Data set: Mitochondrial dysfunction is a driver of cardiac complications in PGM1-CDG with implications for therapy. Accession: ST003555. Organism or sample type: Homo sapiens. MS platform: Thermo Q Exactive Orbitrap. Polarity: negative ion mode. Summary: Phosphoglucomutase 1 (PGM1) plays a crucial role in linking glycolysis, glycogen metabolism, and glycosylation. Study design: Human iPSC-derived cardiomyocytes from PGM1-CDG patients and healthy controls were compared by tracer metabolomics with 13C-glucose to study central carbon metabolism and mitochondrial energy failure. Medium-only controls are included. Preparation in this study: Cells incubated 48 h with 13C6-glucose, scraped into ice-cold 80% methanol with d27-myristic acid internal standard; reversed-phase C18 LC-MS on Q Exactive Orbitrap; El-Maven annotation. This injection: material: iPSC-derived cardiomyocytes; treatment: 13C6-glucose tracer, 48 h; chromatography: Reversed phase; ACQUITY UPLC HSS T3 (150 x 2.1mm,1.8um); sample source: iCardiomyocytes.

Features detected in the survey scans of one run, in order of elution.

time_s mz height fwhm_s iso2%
1062 116.929 1.6e7 5 -
1062 130.944 1.2e7 11 -
1062 191.020 6.1e6 11 -
1062 306.093 5.2e6 20 -
1062 193.026 2.6e6 44 -
1062 308.099 2.0e6 20 -
1062 194.030 1.1e6 33 -
1062 286.076 1.1e6 20 -
1062 195.033 8.6e5 57 -
1062 327.071 8.3e5 23 -
1062 212.075 1.3e7 6 -
1062 305.089 1.2e7 20 -
1062 307.096 4.1e6 20 -
1062 309.103 9.9e5 20 -
1063 403.008 5.7e6 21 2
1063 607.174 2.2e6 14 -
1063 609.181 1.7e6 14 -
1063 287.079 1.6e6 19 -
1063 611.188 8.9e5 15 -
1063 289.086 5.4e5 19 -
1063 285.072 5.1e6 20 -
1063 405.015 2.0e6 21 -
1063 401.060 9.9e5 21 -
1064 325.064 2.5e6 23 -
1064 288.082 6.3e5 19 -
1064 407.022 6.1e5 21 -
1065 521.984 5.5e5 37 -
1066 119.035 4.8e6 4 -
1066 116.929 1.3e7 3 -
1069 212.075 1.2e7 4 -
1069 133.014 4.2e6 4 -
1070 167.035 5.8e6 11 -
1072 191.020 4.7e6 30 -
1072 141.017 8.8e6 5 -
1073 133.014 4.5e6 5 -
1073 113.061 8.8e5 32 -
1074 167.035 8.8e6 16 1
1075 119.035 4.9e6 6 -
1075 157.051 2.6e6 28 -
1078 170.082 8.7e6 32 -
1079 141.017 1.2e7 10 -
1079 487.978 9.2e5 32 -
1079 482.961 1.6e6 35 -
1080 116.929 1.3e7 4 -
1083 116.929 1.6e7 4 -
1083 175.098 4.9e6 21 -
1083 130.944 1.2e7 16 -
1083 133.014 5.0e6 11 -
1083 211.059 5.7e5 20 -
1086 212.075 1.3e7 18 -
1086 130.944 1.2e7 4 -
1087 119.035 5.4e6 11 -
1087 87.045 1.7e7 3 -
1089 286.166 7.9e5 54 -
1090 119.035 4.6e6 3 -
1090 128.108 6.5e5 29 -
1090 116.929 1.6e7 8 -
1090 130.944 1.2e7 13 -
1090 133.014 5.1e6 11 -
1090 103.040 4.4e6 76 -
1090 159.066 1.8e6 34 -
1092 116.929 1.4e7 4 -
1092 141.017 1.2e7 4 -
1092 122.025 2.4e6 76 -
1092 94.030 2.3e6 76 -
1092 119.035 4.7e6 2 -
1092 274.166 1.5e6 47 -
1093 87.045 1.6e7 6 -
1094 212.075 1.3e7 7 -
1096 119.035 4.7e6 4 -
1096 218.140 3.8e6 76 -
1097 170.082 4.0e6 5 -
1098 119.035 4.4e6 4 -
1099 116.929 1.4e7 4 -
1100 87.045 1.6e7 2 -
1100 133.014 4.3e6 2 -
1100 116.921 3.0e6 2 -
1100 269.088 2.3e6 215 -
1100 141.092 1.8e6 22 -
1101 129.056 1.3e7 3 -
1101 115.920 9.4e5 2 -
1101 200.859 6.9e5 36 -
1102 212.075 1.2e7 2 -
1102 133.014 4.5e6 2 -
1102 191.020 4.1e6 43 -
1102 170.082 3.7e6 30 -
1102 193.026 1.8e6 13 -
1103 532.988 4.9e5 30 -
1104 505.989 7.1e6 30 6
1104 511.006 3.9e6 27 -
1104 527.971 9.3e5 32 -
1104 130.944 1.2e7 10 -
1105 133.014 5.2e6 22 -
1105 119.035 4.9e6 8 -
1105 132.923 3.5e6 12 -
1105 116.921 3.3e6 16 -
1105 154.124 5.0e5 36 -
1106 230.869 4.9e5 43 -
1111 141.017 1.6e7 8 -
1111 99.045 1.0e6 78 -
1111 137.024 8.4e5 26 -
1111 212.075 1.3e7 13 -
1114 119.035 4.7e6 6 -
1115 132.923 3.3e6 12 -
1117 240.124 8.7e5 18 -
1118 119.035 5.4e6 8 -
1119 240.124 7.5e5 23 -
1121 171.066 2.9e6 22 -
1124 116.929 1.6e7 6 -
1125 119.035 5.0e6 11 -
1125 143.071 1.6e6 41 -
1127 133.014 4.7e6 5 -
1127 113.022 1.1e6 92 -
1127 87.045 1.7e7 2 -
1128 212.075 1.2e7 13 -
1128 230.140 7.3e5 30 -
1134 212.075 1.4e7 5 -
1134 186.114 4.3e6 37 -
1134 147.030 2.0e6 9 -
1137 193.026 1.3e6 36 -
1142 130.944 1.4e7 30 -
1142 210.150 3.0e6 24 -
1142 147.030 1.7e6 9 -
1143 355.259 9.2e5 27 -
1143 260.150 4.8e5 108 -
1144 185.082 9.6e5 32 -
1144 284.223 8.8e5 28 -
1144 357.275 8.0e5 28 -
1145 130.944 1.7e7 4 -
1146 401.338 7.1e5 27 -
1149 130.944 1.7e7 8 -
1149 181.010 6.7e5 15 -
1150 212.075 1.3e7 38 -
1150 295.202 7.8e5 24 -
1150 289.101 5.4e5 16 -
1154 147.030 1.5e6 8 -
1157 326.082 3.2e6 23 -
1157 328.088 7.1e5 22 -
1157 308.071 4.9e5 22 -
1157 324.075 9.6e6 22 -
1157 323.072 9.0e6 23 -
1157 302.051 8.8e6 22 -
1157 342.043 7.0e6 19 -
1157 325.078 5.2e6 23 -
1157 304.058 3.3e6 22 -
1157 122.025 3.2e6 356 -
1157 344.050 2.8e6 18 -
1157 94.030 2.3e6 360 -
1157 327.085 1.9e6 22 -
1157 305.061 1.5e6 22 -
1157 240.051 1.5e6 22 -
1157 306.065 1.4e6 22 -
1157 346.057 1.3e6 17 -
1157 110.025 9.4e5 24 -
1157 307.068 8.8e5 21 -
1158 130.944 1.6e7 3 -
1158 347.060 6.1e5 19 -
1162 368.153 2.3e6 7 -
1162 345.275 5.6e5 28 -
1163 116.921 5.4e6 54 -
1163 99.926 3.3e6 226 -
1163 114.934 1.5e6 113 -
1163 169.048 1.2e6 73 -
1163 98.939 4.8e5 110 -
1163 132.923 5.6e6 39 -
1163 145.087 3.4e6 267 -
1163 113.926 2.3e6 177 -
1163 202.026 1.6e6 28 -
1163 305.022 1.4e6 16 -
1163 101.934 1.1e6 130 -
1164 127.001 3.9e6 57 -
1164 223.020 5.3e6 38 -
1164 185.043 1.2e6 67 -
1164 229.057 6.1e5 18 -
1164 209.004 6.1e5 25 -
1165 201.025 1.3e7 25 2
1165 283.028 4.2e6 16 13
1165 299.005 1.8e6 7 -
1165 156.991 1.2e6 46 -
1165 365.031 8.5e5 14 -
1165 236.992 6.5e5 17 -
1166 316.978 1.1e6 42 -
1166 381.009 5.6e5 17 -
1167 117.929 3.2e6 164 -
1167 317.976 1.5e6 43 -
1167 187.010 1.1e6 23 -
1167 132.943 6.8e5 111 -
1167 212.093 5.7e5 141 -
1167 100.934 1.0e7 156 -
1167 217.003 8.8e6 37 -
1167 203.023 1.8e6 24 -
1167 352.157 1.2e6 44 -
1167 147.030 7.5e5 5 -
1167 202.987 7.2e5 26 -
1167 197.043 5.1e5 49 -
1168 244.155 2.4e6 30 -
1168 299.005 1.9e6 17 -
1168 169.012 1.5e6 63 -
1168 257.150 6.3e5 20 -
1168 183.027 5.8e5 55 -
